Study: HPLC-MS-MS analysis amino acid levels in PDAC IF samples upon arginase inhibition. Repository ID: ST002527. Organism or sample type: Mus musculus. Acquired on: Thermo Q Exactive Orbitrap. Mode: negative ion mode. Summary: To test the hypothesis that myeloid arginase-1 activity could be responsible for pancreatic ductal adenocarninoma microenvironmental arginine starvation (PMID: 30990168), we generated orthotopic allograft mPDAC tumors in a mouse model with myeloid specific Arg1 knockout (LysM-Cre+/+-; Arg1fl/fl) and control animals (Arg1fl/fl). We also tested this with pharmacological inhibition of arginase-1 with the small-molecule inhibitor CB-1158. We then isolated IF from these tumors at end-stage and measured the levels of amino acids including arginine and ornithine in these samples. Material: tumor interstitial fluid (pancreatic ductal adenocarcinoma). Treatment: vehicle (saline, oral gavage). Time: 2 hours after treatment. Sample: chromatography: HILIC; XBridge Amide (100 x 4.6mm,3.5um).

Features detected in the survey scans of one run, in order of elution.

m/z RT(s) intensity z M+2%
332.059 340 1.1e5 - -
451.307 340 9.8e4 - -
335.091 340 9.1e4 - -
329.191 340 7.5e4 - -
296.066 340 7.3e4 - -
273.065 340 6.4e4 - -
287.002 340 4.5e4 - -
60.020 340 4.4e4 - -
299.114 340 4.4e4 - -
253.075 340 3.8e4 - -
150.056 340 3.5e4 - -
237.008 340 3.1e4 - -
104.035 340 3.0e4 - -
296.082 340 2.6e4 - -
311.975 340 2.2e4 - -
356.104 342 9.1e4 - -
259.022 342 6.0e4 - -
418.172 342 5.9e4 - -
465.286 342 5.8e4 - -
420.169 342 5.0e4 - -
319.104 342 4.5e4 - -
223.170 342 3.1e4 - -
277.007 342 2.1e4 - -
115.004 343 1.3e5 - -
116.052 343 7.2e4 - -
229.039 343 4.0e4 - -
169.875 343 3.4e4 - -
118.041 343 2.5e4 - -
462.299 345 1.6e5 1 -
208.994 345 4.4e4 - -
215.093 345 3.3e4 - -
146.046 345 2.8e4 - -
156.046 345 2.6e4 - -
419.221 346 6.7e4 - -
405.206 346 5.3e4 - -
109.041 346 5.0e4 - -
147.045 346 4.3e4 - -
193.081 346 2.9e4 - -
117.056 346 2.4e4 - -
283.281 346 2.0e4 - -
311.223 348 5.7e5 1 -
333.119 348 1.8e5 1 -
187.061 348 9.2e4 - -
246.080 348 6.8e4 - -
60.020 348 4.6e4 - -
211.001 348 4.1e4 - -
129.030 348 3.0e4 - -
127.004 348 2.8e4 - -
485.239 348 2.3e4 - -
121.014 348 2.0e4 - -
436.284 349 6.5e5 1 -
210.104 349 4.2e5 1 -
117.046 349 2.1e5 - -
270.125 349 1.5e5 - -
186.056 349 8.6e4 - -
460.284 349 7.2e4 - -
186.077 349 4.2e4 - -
175.061 349 3.5e4 - -
333.047 349 3.4e4 - -
99.045 349 3.1e4 - -
241.108 349 2.7e4 - -
185.046 349 2.7e4 - -
145.014 349 2.4e4 - -
157.014 349 2.4e4 - -
130.093 349 1.9e4 - -
200.129 350 5.7e5 1 -
263.041 350 3.3e5 1 -
219.015 350 2.2e5 - -
374.146 350 1.1e5 - -
199.019 350 8.4e4 - -
221.067 350 8.0e4 - -
317.100 350 4.9e4 - -
192.023 350 4.3e4 - -
401.311 350 4.0e4 - -
173.046 350 4.0e4 - -
189.113 350 3.8e4 - -
261.026 350 3.3e4 - -
434.267 350 3.1e4 - -
322.172 350 2.9e4 - -
274.021 350 2.6e4 - -
243.124 350 2.5e4 - -
295.086 350 2.1e4 - -
369.229 352 4.1e5 - -
197.022 352 2.6e5 - -
161.046 352 2.0e5 - -
293.055 352 1.8e5 - -
320.175 352 1.0e5 - -
300.200 352 8.2e4 - -
248.079 352 7.8e4 - -
149.025 352 7.3e4 - -
339.073 352 5.9e4 - -
176.072 352 5.7e4 - -
308.100 352 5.1e4 - -
284.056 352 5.1e4 - -
169.087 352 4.9e4 - -
257.078 352 4.6e4 - -
331.115 352 4.5e4 - -
295.053 352 3.6e4 - -
315.254 352 2.7e4 - -
267.233 352 2.1e4 - -
165.056 353 3.1e5 1 -
478.294 353 2.7e5 1 -
371.157 353 2.6e5 1 -
359.292 353 1.4e5 - -
147.066 353 8.5e4 - -
185.577 353 6.8e4 - -
306.159 353 5.9e4 - -
417.294 353 4.4e4 - -
254.176 353 3.3e4 - -
363.218 353 3.1e4 - -
255.219 353 2.0e4 - -
177.165 355 7.6e4 - -
180.038 355 3.1e4 - -
476.279 356 3.1e5 1 -
298.185 356 1.5e5 1 -
179.035 356 9.1e4 - -
186.073 356 4.1e4 - -
452.279 357 6.4e5 1 -
198.114 357 4.3e5 1 -
185.075 357 4.1e5 - -
157.087 357 3.4e5 1 -
345.156 357 4.9e4 - -
299.223 357 3.1e4 - -
389.211 357 2.7e4 - -
119.032 357 2.6e4 - -
353.234 359 3.1e5 1 -
151.051 359 1.4e5 - -
229.144 359 1.3e5 - -
151.040 359 1.1e5 - -
211.073 359 9.1e4 - -
110.898 359 6.2e4 - -
231.124 359 5.5e4 - -
187.028 359 5.4e4 - -
189.004 359 4.9e4 - -
199.098 359 4.8e4 - -
287.089 359 4.7e4 - -
136.040 359 4.0e4 - -
415.140 359 3.6e4 - -
89.037 359 3.5e4 - -
125.025 359 2.8e4 - -
192.067 359 2.1e4 - -
393.278 360 6.9e5 1 33
357.142 360 6.0e5 1 9
178.067 360 5.2e5 2 -
304.079 360 2.8e5 - -
135.012 360 2.3e5 - -
261.138 360 2.0e5 - -
309.207 360 1.2e5 - -
295.046 360 1.1e5 - -
228.160 360 1.1e5 - -
347.026 360 1.0e5 - -
365.247 360 9.7e4 - -
156.998 360 8.8e4 - -
370.232 360 8.6e4 - -
395.098 360 5.7e4 - -
156.985 360 4.7e4 - -
371.244 360 4.3e4 - -
60.019 360 4.3e4 - -
200.003 360 3.8e4 - -
203.033 360 3.4e4 - -
185.004 360 2.7e4 - -
65.016 360 2.2e4 - -
111.015 362 2.3e5 - -
353.111 362 9.9e4 - -
111.013 362 7.3e4 - -
179.065 362 5.4e4 - -
150.056 362 4.8e4 - -
111.032 362 4.5e4 - -
377.270 362 3.9e4 - -
391.298 362 3.4e4 - -
114.986 362 2.6e4 - -
111.016 363 3.2e5 - -
285.037 363 1.4e5 - -
170.082 363 1.4e5 - -
297.207 363 1.1e5 - -
361.202 363 7.4e4 - -
272.169 363 6.2e4 - -
193.023 365 2.4e5 - -
62.021 365 7.7e4 - -
148.994 365 6.5e4 - -
60.020 365 5.1e4 - -
91.055 365 4.2e4 - -
170.976 365 2.7e4 - -
78.894 365 2.2e4 - -
112.017 366 4.6e5 - -
146.997 366 2.5e5 - -
208.996 366 2.1e5 - -
184.953 366 9.8e4 - -
273.053 366 9.2e4 - -
168.979 366 8.7e4 - -
270.738 366 6.0e4 - -
245.030 366 5.9e4 - -
261.003 366 5.2e4 - -
113.036 366 5.1e4 - -
127.051 366 3.1e4 - -
110.779 366 3.0e4 - -
230.900 366 2.6e4 - -
190.946 368 3.2e5 - -
192.944 368 3.1e5 - -
268.739 368 1.4e5 - -
